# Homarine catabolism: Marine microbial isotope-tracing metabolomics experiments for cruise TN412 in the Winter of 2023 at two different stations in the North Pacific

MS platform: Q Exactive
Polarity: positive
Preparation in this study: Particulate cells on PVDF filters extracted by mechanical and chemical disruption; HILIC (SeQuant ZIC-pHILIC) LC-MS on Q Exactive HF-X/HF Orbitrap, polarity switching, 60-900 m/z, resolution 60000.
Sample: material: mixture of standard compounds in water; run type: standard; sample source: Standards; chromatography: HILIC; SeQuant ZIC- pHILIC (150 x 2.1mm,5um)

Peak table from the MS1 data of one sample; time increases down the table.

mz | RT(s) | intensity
149.060 | 583 | 3.5e4
114.128 | 583 | 3.5e4
516.219 | 583 | 3.4e4
138.066 | 583 | 3.1e4
600.203 | 584 | 1.2e5
611.232 | 584 | 7.6e4
528.199 | 584 | 1.5e5
67.055 | 584 | 5.8e4
342.152 | 584 | 4.5e4
134.064 | 584 | 3.4e4
160.023 | 584 | 2.7e4
213.094 | 585 | 7.9e4
153.041 | 585 | 7.3e4
227.200 | 585 | 4.0e4
109.076 | 585 | 3.5e4
105.070 | 586 | 8.7e4
126.092 | 586 | 5.1e4
160.097 | 586 | 3.9e4
141.113 | 586 | 3.9e4
195.123 | 586 | 3.5e4
567.191 | 587 | 1.7e5
347.107 | 587 | 1.5e5
110.035 | 587 | 6.1e4
550.181 | 587 | 5.7e4
199.181 | 587 | 3.9e4
286.104 | 588 | 1.1e5
170.027 | 588 | 4.6e4
226.053 | 588 | 4.1e4
495.187 | 589 | 1.5e5
328.063 | 589 | 1.4e5
728.256 | 589 | 6.0e4
222.112 | 589 | 3.8e4
350.044 | 589 | 2.9e4
93.045 | 589 | 2.4e4
139.988 | 591 | 4.5e4
112.421 | 591 | 3.9e4
111.805 | 591 | 3.0e4
97.017 | 591 | 2.8e4
518.172 | 592 | 5.8e4
355.934 | 592 | 3.3e4
539.150 | 592 | 2.7e4
235.081 | 593 | 1.7e5
199.169 | 593 | 5.0e4
116.017 | 593 | 3.2e4
109.076 | 593 | 2.9e4
492.323 | 594 | 2.4e4
126.092 | 595 | 4.8e4
122.007 | 595 | 3.9e4
270.148 | 595 | 3.6e4
67.042 | 595 | 3.1e4
147.115 | 595 | 1.2e5
170.092 | 595 | 7.0e4
226.107 | 595 | 6.8e4
156.077 | 595 | 5.8e4
159.030 | 595 | 4.1e4
110.060 | 595 | 2.5e4
117.066 | 596 | 3.7e4
104.107 | 597 | 5.6e4
137.984 | 597 | 4.3e4
91.042 | 597 | 4.2e4
111.067 | 597 | 3.9e4
290.269 | 597 | 3.7e4
251.985 | 597 | 3.6e4
141.051 | 597 | 3.4e4
167.107 | 597 | 2.9e4
88.048 | 598 | 1.6e5
245.083 | 598 | 1.1e5
60.058 | 598 | 5.6e4
233.112 | 599 | 4.9e4
158.154 | 599 | 4.1e4
153.139 | 599 | 3.5e4
313.143 | 600 | 7.1e4
60.082 | 600 | 6.7e4
156.991 | 600 | 4.7e4
452.881 | 600 | 4.4e4
171.138 | 600 | 4.4e4
236.073 | 601 | 1.7e5
354.993 | 601 | 8.2e4
256.059 | 601 | 5.6e4
343.296 | 601 | 4.0e4
234.185 | 601 | 3.7e4
75.056 | 602 | 1.3e5
213.093 | 602 | 9.5e4
89.071 | 602 | 4.7e4
260.053 | 603 | 1.5e5
210.058 | 603 | 7.5e4
88.113 | 604 | 1.1e5
294.952 | 604 | 7.1e4
101.071 | 604 | 1.1e5
68.050 | 605 | 1.4e5
193.095 | 605 | 1.2e5
62.982 | 605 | 1.1e5
98.084 | 605 | 8.8e4
60.045 | 606 | 1.4e5
99.056 | 606 | 8.3e4
212.033 | 607 | 1.2e5
132.497 | 607 | 9.0e4
291.068 | 607 | 6.9e4
115.095 | 607 | 4.6e4
142.638 | 608 | 1.0e5
125.108 | 608 | 7.0e4
143.527 | 609 | 1.1e5
668.248 | 610 | 1.1e5
660.249 | 610 | 9.6e4
168.066 | 610 | 6.5e4
103.087 | 610 | 5.4e4
139.058 | 611 | 7.3e4
220.133 | 611 | 7.3e4
118.123 | 611 | 6.2e4
105.045 | 612 | 3.6e4
213.094 | 613 | 8.4e4
690.182 | 613 | 7.3e4
505.118 | 613 | 6.9e4
64.016 | 613 | 6.6e4
112.087 | 613 | 6.1e4
130.086 | 613 | 4.3e4
342.202 | 613 | 3.9e4
115.123 | 614 | 4.5e4
383.218 | 614 | 3.8e4
89.108 | 614 | 3.7e4
659.250 | 615 | 1.7e5
871.328 | 616 | 1.6e5
126.055 | 616 | 1.1e5
636.264 | 616 | 8.0e4
80.948 | 616 | 5.3e4
60.064 | 617 | 1.2e5
191.111 | 617 | 3.4e4
459.117 | 618 | 7.2e4
112.062 | 618 | 3.7e4
831.129 | 618 | 3.4e4
84.045 | 619 | 1.1e5
226.107 | 619 | 9.1e4
483.230 | 619 | 6.9e4
486.230 | 619 | 6.8e4
471.238 | 619 | 6.0e4
168.069 | 619 | 5.6e4
125.108 | 619 | 4.4e4
217.089 | 619 | 3.7e4
141.051 | 619 | 3.0e4
163.075 | 619 | 2.9e4
463.133 | 620 | 1.5e5
92.071 | 620 | 9.0e4
797.155 | 620 | 5.2e4
98.985 | 620 | 4.4e4
348.071 | 620 | 4.1e4
93.041 | 620 | 4.0e4
830.127 | 621 | 7.5e4
251.985 | 621 | 3.7e4
171.138 | 621 | 3.4e4
126.092 | 621 | 3.3e4
257.153 | 622 | 1.3e5
668.200 | 622 | 1.1e5
73.029 | 622 | 9.8e4
535.089 | 622 | 9.2e4
161.096 | 622 | 6.0e4
193.134 | 622 | 5.7e4
142.086 | 622 | 5.3e4
199.169 | 622 | 4.6e4
88.051 | 622 | 4.2e4
100.113 | 623 | 1.5e5
244.118 | 623 | 8.2e4
116.107 | 623 | 6.8e4
273.148 | 623 | 6.4e4
130.086 | 623 | 4.5e4
127.073 | 624 | 9.1e4
134.641 | 624 | 7.7e4
135.456 | 624 | 7.7e4
270.148 | 624 | 7.1e4
120.024 | 624 | 6.9e4
284.197 | 624 | 6.8e4
257.267 | 624 | 5.0e4
158.081 | 624 | 4.9e4
93.022 | 624 | 1.0e5
353.936 | 624 | 8.1e4
159.076 | 624 | 7.5e4
105.070 | 624 | 7.5e4
62.019 | 624 | 6.3e4
135.164 | 624 | 5.2e4
109.102 | 624 | 3.7e4
101.108 | 624 | 3.5e4
74.061 | 625 | 1.1e5
439.101 | 625 | 6.1e4
61.011 | 625 | 5.7e4
120.066 | 625 | 5.2e4
89.035 | 625 | 3.1e4
100.040 | 625 | 2.8e4
98.061 | 626 | 7.6e4
295.061 | 626 | 6.9e4
178.123 | 626 | 6.0e4
125.108 | 626 | 4.9e4
73.065 | 626 | 4.2e4
113.109 | 627 | 1.3e5
109.029 | 627 | 6.3e4
227.200 | 627 | 4.2e4
355.934 | 627 | 3.7e4
489.181 | 628 | 1.8e5
612.137 | 628 | 1.1e5
299.071 | 628 | 1.1e5
127.039 | 628 | 9.7e4
134.081 | 628 | 5.9e4
